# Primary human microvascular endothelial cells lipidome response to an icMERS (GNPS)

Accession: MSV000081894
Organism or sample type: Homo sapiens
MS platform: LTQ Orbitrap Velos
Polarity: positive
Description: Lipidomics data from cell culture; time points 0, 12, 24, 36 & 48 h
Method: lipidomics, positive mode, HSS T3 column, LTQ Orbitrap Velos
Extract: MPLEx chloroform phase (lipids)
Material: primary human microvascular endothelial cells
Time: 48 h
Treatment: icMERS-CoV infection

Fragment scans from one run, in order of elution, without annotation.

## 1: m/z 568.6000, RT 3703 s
ProductMz  RA
267.2896  25
268.2892  29
300.3413  100
301.3330  7
549.6263  6
550.5988  13

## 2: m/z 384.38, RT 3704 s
ProductMz  RA
145.0515  5
258.2141  4
293.2654  5
300.2267  6
311.2895  4
323.3799  8
327.1174  32
328.1122  100
329.1611  12
354.4375  21
356.3537  14
366.4064  82
367.3369  30

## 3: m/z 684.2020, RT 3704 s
ProductMz  RA
147.0656  7
149.0448  30
167.0553  4
207.0323  8
221.0844  44
223.0636  7
225.0429  28
239.0948  16
266.9989  8
281.0509  19
285.0096  19
299.0616  14
341.0176  100
355.0699  71
359.0282  80
400.9846  18
418.9948  5
429.0882  42
475.0028  8

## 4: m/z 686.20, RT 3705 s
ProductMz  RA
149.0449  58
221.0844  65
222.0847  19
223.0802  24
225.0433  45
239.0947  24
281.0508  23
285.0092  23
299.0617  16
341.0176  91
342.0179  55
343.0154  100
355.0700  63
356.0704  38
357.0679  74
359.0284  76
360.0288  46
361.0261  88
402.9824  22
429.0883  23
430.0894  21
431.0870  57

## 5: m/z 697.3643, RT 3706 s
ProductMz  RA
305.3719  20
311.3005  4
323.3161  100
340.0777  34
566.6628  5
641.6700  16
678.6218  17
680.1273  93

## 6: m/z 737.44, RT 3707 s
ProductMz  RA
322.0582  22
323.0695  15
324.0101  21
361.3862  40
362.3994  20
379.3955  100
380.3950  54
381.4181  78
681.6202  7
718.8267  10
719.9570  57
720.6325  69

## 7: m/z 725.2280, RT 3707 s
ProductMz  RA
323.2290  15
340.1844  13
349.3641  11
351.3966  27
361.2770  9
362.3211  9
364.2646  27
365.3197  13
425.3871  9
577.4890  10
578.5200  9
612.9932  12
627.5803  11
665.6980  9
666.5892  11
667.5948  14
668.6475  21
669.6000  66
690.5058  11
706.6691  34
707.6917  100
708.5082  41

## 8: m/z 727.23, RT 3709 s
ProductMz  RA
334.3196  10
335.3893  11
388.3418  24
419.3062  10
460.5232  7
463.4308  9
475.3488  33
551.7001  9
583.5496  19
586.8665  12
593.0016  18
599.6869  9
609.8381  10
625.6395  14
629.8180  12
650.4616  8
669.7418  25
670.7319  20
671.5587  28
708.8422  21
709.9803  100
713.2123  20

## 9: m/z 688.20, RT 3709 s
ProductMz  RA
149.0448  45
221.0841  44
223.0803  38
225.0432  30
227.0389  23
341.0169  30
342.0178  34
343.0151  100
344.0154  44
345.0136  33
355.0703  23
356.0713  24
357.0677  67
358.0677  32
359.0337  31
359.0570  31
360.0288  34
361.0261  91
362.0261  35
363.0242  36
431.0872  36
433.0850  36

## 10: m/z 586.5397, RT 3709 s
ProductMz  RA
135.0800  10
149.0597  15
161.0962  7
164.1068  8
177.0908  19
203.1095  8
203.1445  8
207.1009  9
220.1702  8
245.1536  15
262.1795  18
356.3509  9
357.3542  18
358.3557  8
371.3727  10
408.4197  100
468.5129  12
469.5175  69
523.5680  9
526.5025  7
568.5114  31
569.4379  7

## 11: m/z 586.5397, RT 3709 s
ProductMz  RA
245.2102  5
264.3335  5
285.3024  5
313.3195  71
324.3951  4
341.3179  6
357.3897  6
371.4465  5
408.4697  45
469.5753  45
505.5709  5
523.6448  15
550.5695  5
551.6006  71
567.6755  19
568.6367  100
569.5554  69

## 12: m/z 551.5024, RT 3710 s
ProductMz  RA
123.1020  10
125.1469  5
137.1133  9
151.1096  6
165.1776  5
221.2479  11
239.2285  86
495.3162  100
532.6218  8
533.6154  20
534.6273  21

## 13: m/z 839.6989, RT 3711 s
ProductMz  RA
184.0441  100
468.5612  32
469.5420  52
470.5153  16
654.5828  6
779.6912  10
780.6165  20
821.7060  29

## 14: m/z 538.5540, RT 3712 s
ProductMz  RA
167.1108  7
239.2480  21
254.2820  19
267.3006  21
272.2987  5
282.3246  5
300.3269  6
464.6884  5
485.5589  12
503.5402  100
504.7980  7
520.7125  48
521.5850  40

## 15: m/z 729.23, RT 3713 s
ProductMz  RA
307.3370  12
355.0279  17
389.4227  9
390.2716  8
393.3533  9
476.4487  10
484.4192  8
552.5437  8
575.7237  8
599.5986  15
604.6219  8
612.6768  12
626.8326  10
627.5570  8
655.5039  8
669.6920  17
671.7296  22
673.6013  17
684.0724  15
710.7875  38
711.7916  100
712.7598  14

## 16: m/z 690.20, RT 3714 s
ProductMz  RA
284.3034  5
343.0086  5
345.0595  6
357.1593  6
358.0683  6
359.0930  10
430.0633  5
431.1125  20
432.1299  24
433.0803  50
434.0925  22
435.0743  25
633.4810  50
634.4675  100
671.7579  8
672.7148  12

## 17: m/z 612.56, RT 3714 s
ProductMz  RA
204.1019  35
264.2688  27
283.2632  45
296.3311  29
299.3182  24
324.3622  33
327.3484  20
352.3940  33
384.3838  48
412.4150  100
426.4299  25
440.4460  81
454.4612  49
468.4767  29
482.4924  56
496.5090  36
510.5246  24
524.5416  20
538.5548  29
552.5704  37
566.5873  39
594.6198  90

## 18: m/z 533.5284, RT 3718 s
ProductMz  RA
95.0853  54
97.1010  38
109.1011  100
111.1167  34
113.0596  95
123.0804  29
123.1168  98
127.0754  34
137.0962  35
137.1326  78
141.0912  26
151.1119  29
151.1481  68
155.1068  51
165.1275  23
165.1640  32
169.1226  27
179.1432  28
179.1796  23
197.1539  23
515.5193  30
533.5224  77

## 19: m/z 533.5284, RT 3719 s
ProductMz  RA
211.1590  10
225.1766  13
239.1946  12
253.2112  13
267.2516  16
281.2396  17
295.2523  15
309.2836  21
323.2980  21
337.3047  19
351.3376  21
365.3312  20
379.3177  15
393.3622  16
407.3914  17
421.4204  12
435.4730  10
449.4240  17
463.4119  14
477.4875  12
487.5788  11
515.5349  100

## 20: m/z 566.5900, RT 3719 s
ProductMz  RA
267.2990  100
300.3338  12
548.6390  71
549.5889  11

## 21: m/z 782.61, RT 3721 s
ProductMz  RA
364.2407  40
390.2958  100
391.3669  13
392.3071  30
393.3489  35
418.3212  8
419.3730  22
420.3226  5
421.3137  8
422.3430  4
444.3512  5
446.3363  8
470.3779  8
641.6218  87
723.4912  5
764.6969  29

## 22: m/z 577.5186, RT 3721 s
ProductMz  RA
93.0696  13
95.0853  100
96.0885  5
97.1009  46
107.0854  14
109.1011  76
111.0804  4
111.1167  20
121.1011  33
123.1168  41
125.1325  6
135.1169  33
137.1326  15
149.1326  16
151.1481  13
163.1482  7
165.1639  8
239.2369  8
247.2421  9
265.2526  13
521.4498  7
577.5180  25

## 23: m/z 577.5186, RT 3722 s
ProductMz  RA
121.1500  4
123.1236  9
125.1122  5
135.1047  10
137.1173  8
139.1093  4
149.1562  9
151.1320  13
163.1373  6
165.1581  10
239.2790  46
247.2711  23
265.2636  100
313.2563  25
321.2798  25
503.5129  12
518.5922  4
521.4289  33
541.5739  9
558.6408  16
559.6100  78
560.6921  5

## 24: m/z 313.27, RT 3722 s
ProductMz  RA
67.0824  4
71.0736  7
81.1128  26
109.1095  25
111.1195  7
123.1346  22
221.2448  9
239.2402  77
257.2762  100
295.2352  9

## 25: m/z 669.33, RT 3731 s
ProductMz  RA
277.3380  11
283.2196  18
284.2190  6
295.2833  75
311.2723  30
312.3000  5
340.1184  26
341.3044  16
609.5046  5
611.5280  10
612.4898  60
613.4839  60
623.0214  4
650.7556  37
651.6389  100
652.3834  91

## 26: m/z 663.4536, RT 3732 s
ProductMz  RA
439.2028  12
495.2654  100
551.3286  80
607.3911  30
663.4536  7

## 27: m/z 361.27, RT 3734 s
ProductMz  RA
107.1466  5
117.0340  9
119.1057  10
129.1302  10
131.1512  13
133.0999  8
147.1143  7
157.0478  8
159.1102  6
171.1099  13
175.1455  9
185.1307  8
187.1529  8
189.1211  6
199.1809  9
201.1832  9
203.1684  54
213.2566  5
241.2728  7
269.2285  100
271.3151  7
287.2208  21

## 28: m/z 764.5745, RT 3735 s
ProductMz  RA
184.0667  31
185.0532  9
255.2097  8
266.3130  4
283.2961  5
294.3431  5
465.3314  14
467.3669  65
491.3967  100
493.5238  12
575.5023  46
579.5648  50
704.6905  4
706.7998  5
729.6403  15
745.7718  8
746.7061  20
747.7294  21

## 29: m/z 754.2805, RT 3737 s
ProductMz  RA
339.3979  12
340.3795  21
363.3702  35
364.3155  90
384.3756  53
385.4279  13
390.3835  15
391.3296  34
392.3655  97
481.4677  11
577.5973  12
612.6303  22
613.6227  52
695.2980  19
696.7162  17
697.5585  46
698.5776  39
710.5994  18
711.6848  24
735.7563  63
736.6866  100
737.5981  12

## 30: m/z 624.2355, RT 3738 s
ProductMz  RA
147.0657  10
149.0449  37
167.0555  5
207.0325  19
221.0845  100
225.0431  62
239.0950  38
281.0511  31
295.1030  37
299.0617  23
313.1141  4
355.0702  8
369.1221  12

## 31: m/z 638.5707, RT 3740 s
ProductMz  RA
283.2193  7
311.3195  9
339.2834  100
353.3852  5
354.3993  5
355.0977  4
383.0980  9
424.4134  6
603.5183  58
620.6948  54
621.5745  68

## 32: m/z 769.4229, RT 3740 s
ProductMz  RA
95.0854  5
109.1013  5
184.0734  100
185.0769  6
264.2686  34
265.2720  39
266.2752  13
283.2807  4
309.2782  4
395.3875  34
513.3585  5
712.5493  8

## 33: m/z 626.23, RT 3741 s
ProductMz  RA
147.0659  15
149.0451  62
151.0419  14
167.0556  9
207.0327  22
209.0280  8
221.0848  100
222.0852  29
223.0813  38
225.0433  76
226.0435  21
227.0397  31
239.0952  35
240.0959  11
241.0919  14
281.0513  23
282.0522  11
283.0485  19
295.1036  8
299.0621  19
300.0625  8
301.0592  17

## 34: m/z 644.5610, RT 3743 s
ProductMz  RA
97.1013  79
109.1013  100
111.1164  69
121.1010  70
123.1168  95
127.0402  68
139.8600  49
151.1489  56
163.1513  60
218.1263  52
222.8578  59
314.9414  53
339.2816  68
340.2966  81
361.2759  73
367.7261  48
439.0573  55
488.1718  60
519.5171  62

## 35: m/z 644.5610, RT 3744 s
ProductMz  RA
293.1432  5
306.2872  7
340.3283  4
361.3595  22
362.3223  16
364.4215  5
387.4347  5
434.5179  6
476.6581  7
502.5530  4
518.3531  9
532.6111  5
584.6702  6
586.6896  13
588.6212  12
598.6879  7
608.7185  6
609.5905  4
612.7590  5
614.6844  6
626.6915  100
627.5999  62

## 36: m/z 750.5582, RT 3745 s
ProductMz  RA
184.0112  100
185.0370  15
361.2864  8
364.2524  21
387.2502  11
390.2447  31
451.2986  35
479.4847  10
565.5770  14
603.5816  28
609.6309  12
626.7209  11
677.6534  6
687.7194  10
692.7585  10
693.7948  16
694.7152  21
714.5992  8
715.7663  8
731.6782  14
732.7281  52
733.7653  19

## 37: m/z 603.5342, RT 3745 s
ProductMz  RA
135.0646  8
149.0804  8
163.1011  4
165.1522  4
236.2381  9
247.2469  22
264.3093  34
265.2462  100
287.2080  16
321.2536  24
339.3068  26
363.2856  8
511.4918  5
529.4864  28
545.5654  6
547.4929  10
572.6091  5
573.5724  5
584.5952  46
585.5649  77

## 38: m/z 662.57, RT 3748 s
ProductMz  RA
269.2592  5
287.2333  14
341.3380  99
361.2603  11
607.4108  5
627.5898  21
644.7762  16
645.6085  100

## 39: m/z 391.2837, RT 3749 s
ProductMz  RA
113.1174  30
149.0025  100
167.0004  20
261.0888  13
279.1137  87
373.2721  5

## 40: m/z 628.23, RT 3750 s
ProductMz  RA
221.0875  21
222.1139  11
223.0659  26
224.0705  8
225.1128  8
269.2826  12
295.0967  13
296.0847  11
297.0947  35
298.1500  13
299.1851  11
341.3331  68
342.3011  17
370.1253  9
371.1298  32
372.1320  13
373.1878  24
447.2091  7
535.5420  16
571.5472  11
609.6440  20
611.0886  100

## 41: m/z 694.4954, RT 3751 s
ProductMz  RA
307.2943  5
309.3251  17
311.3026  10
323.2360  12
325.9187  4
340.3811  5
356.4302  13
545.3812  6
617.7123  7
620.7812  14
631.6290  7
634.7559  24
636.7884  7
638.4915  14
639.5266  8
648.6861  6
658.7444  6
659.6429  18
662.6545  5
675.8313  24
676.7726  100
677.6201  52

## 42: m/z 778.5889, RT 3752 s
ProductMz  RA
183.9994  7
365.3264  41
387.3834  17
389.3706  8
390.3085  24
392.2921  47
418.3344  9
479.3372  11
593.5944  16
603.5596  9
637.6548  29
653.7375  42
654.7842  100
717.7253  6
718.7465  13
720.7083  11
735.7144  24
742.6213  15
743.7016  81
759.7725  21
760.7602  72
761.7920  33

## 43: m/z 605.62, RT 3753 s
ProductMz  RA
137.0880  10
151.1302  26
165.1811  11
179.1836  10
193.1679  18
247.2499  12
248.2647  10
265.2405  58
266.2625  42
267.2354  14
321.3188  13
322.3099  16
340.3157  10
530.5596  15
531.5551  10
549.4747  12
559.5810  9
561.6839  10
569.6435  24
586.5970  21
587.6224  100
588.6120  12

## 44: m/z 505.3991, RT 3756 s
ProductMz  RA
109.0828  7
111.1103  5
123.1568  7
125.0738  6
137.1173  7
139.1429  4
151.1073  13
193.1682  13
235.2802  6
378.4112  8
379.3693  8
447.5232  9
449.4247  5
469.4859  6
486.5253  17
487.5349  100
488.5107  8

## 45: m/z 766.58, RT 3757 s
ProductMz  RA
102.1274  5
116.1068  8
164.0084  6
184.0733  100
236.2374  19
264.2682  20
294.3152  31
295.3185  28
340.3210  7
641.6020  5
710.5336  6
723.5296  13
766.5748  13

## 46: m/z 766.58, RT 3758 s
ProductMz  RA
184.0101  35
294.3638  32
295.3078  25
340.3596  27
467.4432  12
493.4683  15
498.3558  12
577.5933  12
579.5613  12
581.5649  14
586.7018  65
604.5549  31
625.5833  40
641.7527  26
708.9170  14
709.6832  16
710.5579  29
723.6346  50
731.7141  12
747.7681  21
748.7534  100
749.6562  63

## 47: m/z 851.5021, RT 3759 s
ProductMz  RA
184.0552  50
184.9451  5
477.5562  10
482.5557  9
710.6909  54
791.7123  32
792.6829  20
832.9094  6
834.4122  100

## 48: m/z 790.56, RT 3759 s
ProductMz  RA
184.0430  88
185.0417  9
491.3608  19
493.4030  16
601.5663  13
605.5895  100
666.6733  7
755.6827  5
771.8165  6
772.8119  7
773.7084  10

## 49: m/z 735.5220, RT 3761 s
ProductMz  RA
95.0852  5
184.0735  100
185.0770  11
322.0139  9

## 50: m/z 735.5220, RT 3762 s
ProductMz  RA
184.0777  63
184.9667  9
321.9751  80
361.3635  35
378.0630  4
379.3680  100
661.7471  6
675.7981  8
677.7410  4
679.5932  8
699.9217  5
716.7969  19
717.7458  38
718.4656  67

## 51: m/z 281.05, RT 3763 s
ProductMz  RA
139.1051  5
150.0193  11
151.1020  13
182.1117  7
205.0640  24
206.2094  83
207.1080  100
220.1951  4
225.2512  7
245.2448  17
263.2072  37
264.1199  15

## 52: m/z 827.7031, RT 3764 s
ProductMz  RA
184.0502  100
185.0324  16
687.6778  6
810.7377  30

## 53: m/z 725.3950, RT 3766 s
ProductMz  RA
333.3332  23
340.0020  25
351.3472  100
708.1979  48

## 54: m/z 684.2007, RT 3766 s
ProductMz  RA
147.0658  8
149.0450  29
207.0326  8
221.0846  46
223.0639  6
225.0432  29
239.0952  14
266.9994  8
281.0513  18
285.0097  18
299.0618  14
341.0180  100
355.0702  70
359.0286  80
400.9849  16
418.9948  5
429.0888  43
475.0035  9

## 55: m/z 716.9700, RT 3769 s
ProductMz  RA
279.3475  5
461.4617  4
565.2834  4
573.5687  5
575.6631  5
587.5515  5
628.7106  5
643.7357  5
656.7929  9
657.6689  12
658.7499  10
659.7087  11
660.9650  6
661.5756  23
670.7040  7
671.8477  4
680.8707  10
681.7527  6
698.8210  100
699.7460  54
700.7631  6

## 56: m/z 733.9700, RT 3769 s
ProductMz  RA
184.0733  100
185.0771  11
645.6096  5
657.7834  5

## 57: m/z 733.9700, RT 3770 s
ProductMz  RA
184.0252  100
185.0812  6
592.5128  13
645.7078  11
659.7352  5
669.6727  8
673.6542  15
674.6616  4
675.7149  10
677.3914  11
687.7137  9
697.7784  9
715.7141  63
716.6920  18

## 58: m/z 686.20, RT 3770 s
ProductMz  RA
149.0448  32
221.0842  51
222.0840  13
223.0799  17
225.0429  30
239.0949  18
281.0511  15
299.0616  12
341.0175  65
342.0179  37
343.0151  69
355.0696  65
356.0701  36
357.0674  72
359.0282  56
360.0290  31
361.0256  61
429.0885  45
430.0893  41
431.0866  100
477.0008  11
629.5219  14

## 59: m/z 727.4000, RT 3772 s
ProductMz  RA
340.0709  14
341.1541  13
342.0627  17
352.3853  44
709.2972  23
710.4011  100

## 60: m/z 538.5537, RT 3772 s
ProductMz  RA
95.0853  7
97.1007  9
109.1009  7
111.1168  6
123.1169  10
137.1326  5
239.2372  18
242.2842  15
267.2678  18
270.3155  32
282.2791  10
298.3115  7
310.3107  8
366.4085  14
422.4746  6
464.5187  17
520.5434  100
